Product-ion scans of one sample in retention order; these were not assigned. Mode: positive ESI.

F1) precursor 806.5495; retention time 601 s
86.0950  14; 146.9800  99; 164.9896  10;
184.0713  65; 185.0744  4; 601.5063  24;
602.5123  15; 621.4760  6; 622.4764  3;
623.4905  58; 624.4913  32; 625.4966  5;
747.4794  63; 748.4821  32; 749.4861  7;
804.5313  8; 804.8535  7; 806.5513  100

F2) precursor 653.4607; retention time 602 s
226.9450  4; 243.9370  4; 269.2458  5;
283.2596  7; 310.2713  4; 317.1989  12;
373.2325  7; 634.0851  11; 634.4152  9;
634.7432  5; 649.7503  4; 650.0900  8;
650.4244  6; 653.4631  100

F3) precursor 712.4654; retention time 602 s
184.0723  5; 311.2892  46; 312.2938  10;
325.2659  12; 326.2731  4; 573.4811  7;
577.5081  4; 693.1156  4; 709.4445  4;
710.6287  15; 712.4628  100

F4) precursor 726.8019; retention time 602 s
146.9790  11; 184.0342  4; 184.0716  100;
311.2931  9; 339.3211  5; 447.2906  4;
543.4896  5; 666.4664  4; 685.4237  5;
723.5326  5; 724.6784  4; 726.8065  62

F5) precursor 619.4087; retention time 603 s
125.9900  4; 287.9426  4; 289.9376  5;
290.9213  4; 331.9487  8; 351.9574  6;
391.9681  4; 393.9643  15; 413.9696  8;
415.9548  7; 455.9759  15; 475.9859  12;
477.9799  27; 478.9701  3; 539.9953  65;
541.0076  5; 558.0042  27; 619.4062  100

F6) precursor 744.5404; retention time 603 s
95.0828  5; 146.9790  21; 164.0069  6;
184.0721  32; 537.4792  6; 559.4612  10;
560.4672  7; 600.5007  6; 603.5241  100;
604.5252  43; 605.5301  9; 683.4500  10;
684.4570  6; 741.4847  22; 741.8157  28;
742.1461  16; 742.4833  15; 742.5177  18

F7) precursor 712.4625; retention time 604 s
226.9461  4; 311.2468  4; 311.2894  42;
312.2915  9; 325.2716  13; 326.2764  7;
573.4636  4; 710.5385  4; 710.6283  19;
712.4619  100

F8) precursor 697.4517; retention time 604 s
311.2906  22; 312.2876  5; 620.5112  4;
695.3313  3; 697.4521  100

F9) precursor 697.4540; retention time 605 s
146.9821  7; 158.9627  6; 226.9489  10;
311.2899  33; 620.5064  5; 679.4445  5;
697.4531  100

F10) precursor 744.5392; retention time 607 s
109.0999  5; 146.9795  19; 164.0039  4;
184.0706  39; 306.2697  6; 537.4747  6;
559.4620  9; 600.4853  5; 601.4967  5;
603.5220  100; 604.5229  33; 605.5285  9;
683.4464  14; 741.4781  10; 741.8145  10;
742.1473  5; 742.4545  5; 742.5242  17

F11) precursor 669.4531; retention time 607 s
158.9596  6; 226.9487  18; 311.2844  10;
333.1959  9; 389.2315  8; 667.4381  11;
667.9308  7; 669.4505  100

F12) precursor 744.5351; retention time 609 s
137.1313  4; 146.9809  21; 184.0695  35;
263.2362  5; 306.2713  4; 361.2661  8;
537.4809  11; 559.4551  11; 560.4702  6;
600.4904  8; 603.5211  100; 604.5292  36;
605.5356  11; 741.1412  5; 741.4761  7;
741.5215  11; 741.8147  10; 742.5165  21

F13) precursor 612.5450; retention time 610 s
227.1957  4; 255.2281  100; 256.2312  15;
283.2589  96; 284.2615  19; 311.2908  7;
612.5441  35

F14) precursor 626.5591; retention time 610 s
226.9481  11; 241.2140  5; 255.2284  48;
256.2281  11; 269.2438  83; 270.2473  16;
283.2590  100; 284.2617  15; 297.2729  38;
298.2754  9; 311.2882  10; 540.9956  9;
604.7256  7; 623.0222  58; 624.0214  23;
624.1453  8; 624.4036  9; 626.5609  70

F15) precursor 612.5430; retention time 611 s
227.1984  6; 255.2268  100; 256.2323  18;
257.2301  3; 283.2590  100; 284.2614  19;
311.2898  8; 612.5419  37

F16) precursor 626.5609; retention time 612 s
158.9614  4; 226.9465  7; 255.2283  61;
256.2328  7; 269.2429  100; 270.2470  17;
283.2205  5; 283.2582  91; 284.2610  15;
297.2733  45; 298.2805  8; 540.9958  5;
623.0186  49; 624.0251  20; 624.1453  13;
624.4024  11; 624.6498  5; 626.5596  59

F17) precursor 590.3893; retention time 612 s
252.8741  3; 320.8564  4; 587.4609  3;
587.5397  56; 588.5422  30; 590.3877  100

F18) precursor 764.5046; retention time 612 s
146.9799  8; 164.0049  18; 184.0710  77;
239.2321  7; 313.2712  6; 603.5173  7;
623.4903  100; 624.4918  56; 625.4962  16;
627.5194  7; 709.4616  7; 723.4711  8;
760.8304  22; 761.1546  36; 761.4957  29;
761.8237  19; 762.4947  8; 762.8094  9

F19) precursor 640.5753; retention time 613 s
253.2093  3; 255.2275  46; 256.2302  9;
269.2389  2; 281.2407  5; 283.2589  100;
284.2603  19; 285.2662  3; 297.2712  2;
309.2733  8; 310.2765  3; 311.2889  28;
312.2915  6; 624.1420  3; 638.5600  8;
638.6714  2; 638.7532  31; 640.5736  30

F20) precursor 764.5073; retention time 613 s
120.9640  6; 146.9794  9; 164.0077  15;
184.0701  77; 185.0725  8; 313.2692  7;
354.2669  6; 603.5189  9; 623.4922  100;
624.4929  47; 625.5031  18; 723.4805  7;
760.8250  24; 761.1641  36; 761.4940  28;
761.8253  15; 762.1630  11; 762.4911  9

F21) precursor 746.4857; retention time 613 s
109.0988  6; 137.1306  6; 146.9820  8;
157.1023  5; 164.0055  5; 184.0710  50;
226.9482  8; 263.2313  5; 361.2680  7;
467.3098  5; 603.5196  100; 604.5240  40;
605.5278  9; 743.5213  9; 744.4887  5;
744.5428  5; 744.8290  77; 746.4851  76

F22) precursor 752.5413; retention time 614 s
95.0846  8; 146.9804  18; 184.0712  52;
203.1752  18; 361.2668  100; 362.2684  24;
389.3016  18; 392.2834  16; 570.5096  25;
611.5260  14; 694.5010  22; 695.4635  9;
695.5051  10; 731.4799  14; 731.8225  7;
732.1468  11; 749.5331  12; 750.4869  9

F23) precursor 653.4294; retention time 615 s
158.9584  2; 226.9494  5; 242.9224  3;
243.9368  3; 269.2460  4; 283.2579  4;
309.2778  3; 310.2765  2; 621.4081  2;
651.4532  2; 653.4262  100

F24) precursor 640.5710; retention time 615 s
255.2280  39; 256.2314  9; 281.2426  6;
282.2474  2; 283.2587  100; 284.2616  22;
285.2705  2; 309.2763  10; 310.2708  3;
311.2911  24; 312.2927  7; 638.0776  2;
638.3958  3; 638.5594  9; 638.7526  59;
638.8285  2; 640.5743  34

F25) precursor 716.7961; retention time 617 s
135.1117  4; 184.0714  44; 577.5042  22;
578.5168  6; 713.4604  5; 714.4705  4;
716.7993  100

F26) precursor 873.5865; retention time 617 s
146.9805  2; 226.9471  4; 623.4922  2;
747.4713  3; 802.5173  2; 806.5488  3;
807.5632  4; 808.4596  3; 873.5842  100

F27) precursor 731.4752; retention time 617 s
146.9782  3; 184.0704  100; 185.0717  4;
226.9496  4; 731.4738  49

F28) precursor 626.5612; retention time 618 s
216.9220  6; 241.2116  8; 255.2274  44;
256.2334  8; 269.2428  69; 270.2490  11;
283.2590  100; 284.2619  22; 297.2747  38;
298.2789  8; 311.2905  7; 540.9974  6;
623.0206  43; 624.0223  21; 624.0735  29;
624.4074  43; 624.7466  24; 626.5593  54

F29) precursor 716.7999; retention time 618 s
184.0706  23; 226.9465  14; 425.2517  4;
577.5147  14; 578.5128  9; 714.5986  5;
716.7997  100

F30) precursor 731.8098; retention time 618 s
124.9962  4; 184.0705  100; 185.0739  6;
226.9484  7; 698.4726  4; 728.4933  5;
729.4633  4; 731.8079  61

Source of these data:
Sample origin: Mus musculus
Acquired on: impact
Preparation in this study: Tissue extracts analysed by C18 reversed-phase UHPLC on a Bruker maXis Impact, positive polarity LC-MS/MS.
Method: C18 RP-UHPLC positive maXis Impact
Treatment: GBS colonization
Material: uterus
MassIVE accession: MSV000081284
